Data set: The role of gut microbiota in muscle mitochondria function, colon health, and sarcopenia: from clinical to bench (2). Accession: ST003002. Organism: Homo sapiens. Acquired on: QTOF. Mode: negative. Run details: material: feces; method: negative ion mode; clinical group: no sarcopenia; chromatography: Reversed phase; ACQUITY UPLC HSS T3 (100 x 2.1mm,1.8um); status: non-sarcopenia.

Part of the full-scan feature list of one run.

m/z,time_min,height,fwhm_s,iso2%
278.088,0.83,1.6e3,4,-
158.046,0.83,1.5e3,4,-
260.078,0.84,1.8e4,3,2
174.041,0.84,1.7e4,2,-
200.056,0.84,7.3e3,4,-
130.051,0.84,3.9e3,3,-
221.067,0.84,2.4e3,3,-
176.056,0.84,1.8e3,3,-
463.155,0.84,1.6e3,3,-
255.071,0.84,1.5e3,3,-
139.007,0.85,1.8e4,2,4
124.991,0.85,1.4e4,2,4
94.030,0.85,4.4e3,3,-
230.067,0.85,3.8e3,3,-
172.062,0.85,3.7e3,3,-
288.036,0.85,3.0e3,2,-
191.056,0.85,2.9e3,4,-
286.057,0.85,2.6e3,3,-
242.067,0.85,2.5e3,3,-
193.035,0.85,2.4e3,3,-
293.088,0.85,2.4e3,4,-
177.040,0.85,2.4e3,4,-
237.061,0.85,2.2e3,5,-
185.022,0.85,2.0e3,3,-
301.068,0.85,2.0e3,2,-
236.077,0.85,1.9e3,2,-
133.015,0.85,1.9e3,3,-
163.061,0.85,1.8e3,5,-
135.030,0.85,1.7e3,4,-
87.009,0.85,1.7e3,4,-
339.093,0.85,1.7e3,3,-
115.004,0.85,1.7e3,3,-
227.023,0.85,1.6e3,3,-
307.067,0.85,1.6e3,3,-
335.061,0.85,1.5e3,3,-
94.981,0.85,1.5e3,2,-
419.129,0.85,1.5e3,2,-
258.061,0.85,1.4e3,4,-
224.056,0.85,1.4e3,3,-
78.959,0.86,1.0e4,17,-
